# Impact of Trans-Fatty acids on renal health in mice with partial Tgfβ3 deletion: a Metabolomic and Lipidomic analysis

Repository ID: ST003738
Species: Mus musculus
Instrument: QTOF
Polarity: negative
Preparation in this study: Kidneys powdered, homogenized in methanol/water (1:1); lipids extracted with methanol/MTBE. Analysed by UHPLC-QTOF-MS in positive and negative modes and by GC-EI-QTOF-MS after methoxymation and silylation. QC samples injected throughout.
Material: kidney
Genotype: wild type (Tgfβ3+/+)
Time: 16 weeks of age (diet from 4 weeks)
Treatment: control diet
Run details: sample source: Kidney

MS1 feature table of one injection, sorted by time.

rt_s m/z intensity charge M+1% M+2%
992 874.601 2.8e3 1 60 -
992 968.102 2.1e3 - - -
992 145.898 1.1e3 - - -
993 846.667 2.5e3 1 56 -
993 1022.174 2.2e3 - - -
993 1024.169 1.8e3 - - -
994 1038.153 2.7e3 - - -
994 297.048 1.0e3 - - -
995 990.710 2.5e3 1 52 -
995 898.478 1.9e3 - - -
996 886.525 1.6e3 - - -
996 852.657 1.4e3 - - -
997 156.894 1.3e3 - - -
997 963.456 1.2e3 - - -
998 895.467 3.8e3 - - -
998 964.460 1.9e3 1 59 -
998 336.859 1.8e3 - - -
998 881.493 1.1e3 - - -
999 1037.156 3.1e3 - - -
999 1023.175 2.0e3 - - -
999 890.479 1.3e3 - - -
999 166.994 1.1e3 - - -
1000 897.477 2.7e3 - - -
1001 728.555 1.5e3 - - -
1001 740.367 1.5e3 - - -
1001 730.478 1.1e3 - - -
1002 738.369 1.8e3 - - -
1002 888.468 1.5e3 1 80 -
1003 748.398 3.1e3 1 54 48
1003 336.878 1.2e3 - - -
1003 248.965 1.2e3 - - -
1004 758.427 2.2e3 1 50 -
1004 729.473 1.9e3 - - -
1004 933.467 1.3e3 - - -
1005 753.490 2.3e3 - - -
1005 844.649 2.1e3 1 57 -
1005 798.646 1.1e3 - - -
1006 218.884 1.9e3 - - -
1006 784.434 1.8e3 1 59 58
1006 801.416 1.7e3 - - -
1007 872.682 1.2e3 - - -
1007 765.513 1.2e3 - - -
1008 794.463 2.1e3 1 52 -
1008 754.493 1.2e3 - - -
1008 236.969 1.1e3 - - -
1008 787.517 1.0e3 - - -
1009 800.413 3.9e3 - - -
1009 1032.719 3.7e3 1 70 -
1009 1039.152 1.6e3 - - -
1009 986.714 1.5e3 1 64 -
1009 114.949 1.4e3 - - -
1010 1016.723 2.2e3 1 66 -
1010 688.588 2.0e3 1 66 -
1010 308.859 1.2e3 - - -
1011 355.988 1.8e3 - - -
1011 202.930 1.1e3 - - -
1013 876.678 2.4e3 1 47 -
1013 818.069 1.3e3 - - -
1014 350.862 1.1e3 - - -
1015 638.573 3.4e3 1 41 -
1015 814.587 1.0e3 - - -
1016 868.607 1.6e3 1 59 -
1016 737.492 1.1e3 - - -
1017 226.998 1.5e3 - - -
1018 1027.127 1.7e3 - - -
1018 844.607 1.4e3 - - -
1018 342.844 1.1e3 - - -
1019 188.934 1.5e3 - - -
1020 1036.155 3.6e3 - - -
1020 905.620 1.6e3 1 61 -
1020 1029.122 1.4e3 - - -
1021 252.997 2.6e3 - - -
1021 730.052 1.2e3 - - -
1022 897.631 1.7e3 - - -
1022 890.627 1.2e3 - - -
1022 609.039 1.2e3 - - -
1022 281.962 1.1e3 - - -
1022 597.011 1.1e3 - - -
1023 770.569 2.5e3 - - -
1023 954.105 1.3e3 - - -
1023 159.894 1.1e3 - - -
1023 313.078 1.1e3 - - -
1024 402.976 1.1e3 - - -
1025 702.544 2.1e3 1 45 -
1025 429.048 1.4e3 - - -
1026 960.601 1.5e3 - - -
1026 978.538 1.3e3 - - -
1026 975.571 1.2e3 - - -
1027 357.027 1.1e3 - - -
1027 771.573 1.1e3 1 70 -
1028 900.594 2.3e3 - - -
1028 325.005 1.3e3 - - -
1030 430.009 2.2e3 - - -
1030 1198.802 1.4e3 - - -
1030 331.982 1.1e3 - - -
1031 219.967 3.6e3 - - -
1031 901.596 1.4e3 - - -
1032 849.670 3.8e3 1 64 26
1032 308.859 1.2e3 - - -
1034 1069.635 1.9e3 1 99 48
1034 741.510 1.2e3 - - -
1034 414.006 1.1e3 - - -
1035 1084.712 1.3e3 1 70 -
1036 828.657 3.4e3 - - -
1036 770.464 1.8e3 1 54 -
1036 685.562 1.3e3 - - -
1036 266.969 1.2e3 - - -
1037 729.490 1.9e3 - - -
1037 923.647 1.8e3 - - -
1037 760.434 1.6e3 1 49 -
1038 255.010 2.3e3 - - -
1038 1000.580 1.2e3 - - -
1038 1009.553 1.2e3 - - -
1038 281.983 1.1e3 - - -
1039 817.642 2.2e3 1 63 -
1039 746.046 1.1e3 - - -
1041 534.020 2.9e3 1 35 -
1041 847.653 1.3e3 - - -
1042 1001.587 1.4e3 1 61 -
1042 461.002 1.0e3 - - -
1044 395.983 1.3e3 - - -
1044 201.896 1.2e3 - - -
1045 924.647 1.7e3 - - -
1046 329.959 1.7e3 - - -
1046 123.004 1.2e3 - - -
1047 118.980 1.0e3 - - -
1048 854.671 2.2e3 - - -
1048 371.005 1.5e3 - - -
1049 876.686 2.0e3 - - -
1050 1026.128 2.1e3 - - -
1050 656.033 1.1e3 - - -
1051 858.664 2.2e3 1 50 -
1051 188.933 1.5e3 - - -
1051 139.890 1.0e3 - - -
1052 753.478 1.2e3 - - -
1053 250.985 1.3e3 - - -
1053 401.975 1.2e3 - - -
1053 804.070 1.1e3 - - -
1054 1040.130 2.3e3 - - -
1054 330.954 2.1e3 - - -
1054 1028.122 2.0e3 - - -
1054 376.951 1.4e3 - - -
1054 598.008 1.4e3 - - -
1055 878.603 1.1e3 - - -
1055 282.010 1.1e3 - - -
1056 875.685 3.5e3 - - -
1056 876.623 2.9e3 1 59 -
1057 890.693 2.5e3 1 55 -
1057 329.029 2.3e3 - - -
1058 460.001 3.6e3 - - -
1058 1070.701 1.7e3 1 63 -
1058 451.969 1.6e3 - - -
1058 845.688 1.5e3 - - -
1058 281.965 1.1e3 - - -
1060 858.458 3.2e3 1 60 -
1060 838.401 2.4e3 1 52 65
1060 336.863 2.2e3 - - -
1060 684.615 1.8e3 1 61 -
1060 327.184 1.2e3 - - -
1061 829.504 1.9e3 1 55 -
1061 522.993 1.2e3 - - -
1061 730.570 1.2e3 - - -
1061 1030.118 1.1e3 - - -
1062 844.478 1.2e3 - - -
1063 248.963 1.2e3 - - -
1065 858.623 3.5e3 1 56 -
1065 737.593 1.2e3 - - -
1067 882.620 2.2e3 - - -
1067 755.505 1.9e3 1 48 -
1067 786.449 1.8e3 1 49 47
1067 1044.119 1.4e3 - - -
1067 226.998 1.3e3 - - -
1067 340.856 1.1e3 - - -
1068 796.477 2.0e3 1 55 -
1068 707.593 1.8e3 - - -
1068 1180.792 1.5e3 1 73 -
1069 215.866 1.3e3 - - -
1070 935.390 2.2e3 1 44 -
1070 1041.127 1.9e3 - - -
1070 822.434 1.2e3 - - -
1070 832.463 1.2e3 - - -
1071 1043.121 1.5e3 - - -
1071 848.509 1.3e3 - - -
1072 207.921 1.2e3 - - -
1072 806.371 1.0e3 - - -
1073 818.399 1.8e3 - - -
1073 777.510 1.5e3 - - -
1074 139.890 1.2e3 - - -
1076 710.630 2.4e3 1 51 -
1076 331.982 1.4e3 - - -
1076 974.615 1.3e3 - - -
1077 883.626 1.5e3 - - -
1078 842.669 1.4e3 - - -
1079 201.896 1.0e3 - - -
1080 874.698 3.2e3 - - -
1080 999.571 1.1e3 1 81 -
1080 267.971 1.1e3 - - -
1081 780.584 1.3e3 - - -
1081 353.860 1.2e3 - - -
1082 683.058 1.1e3 - - -
